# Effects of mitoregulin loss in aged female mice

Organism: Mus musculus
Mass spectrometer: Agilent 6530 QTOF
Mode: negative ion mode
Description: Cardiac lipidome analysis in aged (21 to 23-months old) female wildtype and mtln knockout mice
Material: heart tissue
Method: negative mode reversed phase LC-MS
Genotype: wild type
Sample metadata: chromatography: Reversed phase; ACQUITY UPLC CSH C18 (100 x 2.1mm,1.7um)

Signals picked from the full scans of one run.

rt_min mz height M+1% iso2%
11.36 776.5 4.8e4 39 8
11.36 711.6 2.4e3 48 -
11.44 792.6 5.8e2 71 -
11.58 843.6 1.2e3 66 -
11.59 778.6 2.1e3 49 14
11.59 696.6 5.8e2 70 -
11.64 1544.0 4.3e3 106 -
11.64 771.5 1.2e3 44 -
11.65 772.0 9.8e2 - -
11.67 794.6 9.6e2 56 -
11.72 708.6 7.6e2 53 -
11.76 779.6 6.7e2 54 -
11.81 1445.9 8.9e2 96 -
11.83 1469.9 8.4e2 80 -
11.91 1496.0 3.6e4 93 -
11.91 748.0 5.6e3 20 -
11.91 1517.9 9.5e2 105 -
11.93 747.5 5.9e3 45 5
11.97 731.7 1.1e4 49 14
12.00 813.6 5.6e3 44 11
12.02 126.9 3.4e3 - -
12.06 1522.0 1.2e3 91 -
12.06 1546.0 5.3e2 - -
12.07 585.3 6.9e2 - -
12.08 804.6 1.6e3 52 17
12.12 1472.0 1.3e3 103 -
12.13 1421.9 1.9e3 84 -
12.20 1469.9 1.4e3 86 -
12.21 1448.0 7.3e4 88 -
12.21 723.5 9.0e3 42 5
12.21 724.0 8.2e3 17 -
12.34 1498.0 7.9e3 92 -
12.34 1474.0 3.7e3 86 -
12.34 736.5 7.5e2 - -
12.35 737.0 7.1e2 - -
12.36 748.5 1.9e3 46 -
12.36 749.0 1.4e3 - -
12.42 1524.0 1.1e3 90 -
12.58 1424.0 1.1e3 79 -
12.61 1472.0 1.0e3 84 -
12.62 1450.0 2.8e4 86 -
12.62 724.5 2.7e3 47 -
12.62 725.0 2.5e3 19 -
12.67 862.7 6.6e2 59 -
12.68 737.5 5.6e2 - -
12.71 1476.0 3.6e3 90 -
12.71 738.0 5.6e2 - -
12.73 1500.0 7.0e2 75 -
12.93 211.9 5.7e2 - -
12.98 1426.0 7.6e2 96 -
13.02 1452.0 6.1e3 83 -
13.03 1474.0 5.8e2 94 -
13.05 725.5 8.1e2 37 -
13.05 726.0 7.3e2 - -
13.09 1478.0 1.7e3 100 -
13.37 1428.0 7.4e2 79 -
13.76 276.8 1.2e3 - -
13.93 181.0 5.4e2 - -
14.00 113.0 2.5e3 - -
14.01 181.1 9.4e2 - -
14.19 958.9 7.6e2 70 -
14.26 1053.9 1.3e4 76 25
14.29 276.8 1.6e3 - -
14.39 181.1 7.3e2 - -
14.48 1053.9 8.2e2 73 -
14.53 986.9 5.5e2 63 -
14.57 932.9 6.2e2 - -
14.57 747.5 6.0e2 - -
14.57 830.6 5.6e2 49 -
14.69 879.6 2.4e3 - -
14.71 790.5 4.2e3 47 17
14.71 854.6 1.2e3 53 -
14.71 774.5 8.9e2 - -
14.71 804.6 6.9e2 53 -
14.72 878.6 4.5e3 - -
14.72 850.6 4.3e3 8 21
14.72 851.6 2.1e3 44 18
14.72 880.6 9.5e2 - -
14.72 746.5 8.7e2 - -
14.72 788.5 7.9e2 60 -
14.73 762.5 1.2e3 50 -
14.73 826.6 8.6e2 55 -
14.73 766.5 7.2e2 - -
14.90 380.7 6.2e2 - -
14.97 126.9 7.8e3 - -
14.99 1190.1 3.5e3 96 -
15.09 1258.1 1.1e4 98 -
15.11 147.0 1.8e3 - -
15.15 131.0 1.0e3 - -
15.16 444.6 8.8e2 - -
15.18 1326.2 2.9e3 104 -
15.24 211.9 2.5e3 - -
15.27 276.8 3.0e3 - -
16.69 377.3 1.3e3 - -
17.30 379.3 5.5e2 - -
17.52 341.9 8.7e2 - -
17.67 113.0 7.6e3 - -
17.67 249.0 1.0e3 - -
17.67 316.9 8.0e2 - -
17.67 181.0 5.3e2 - -
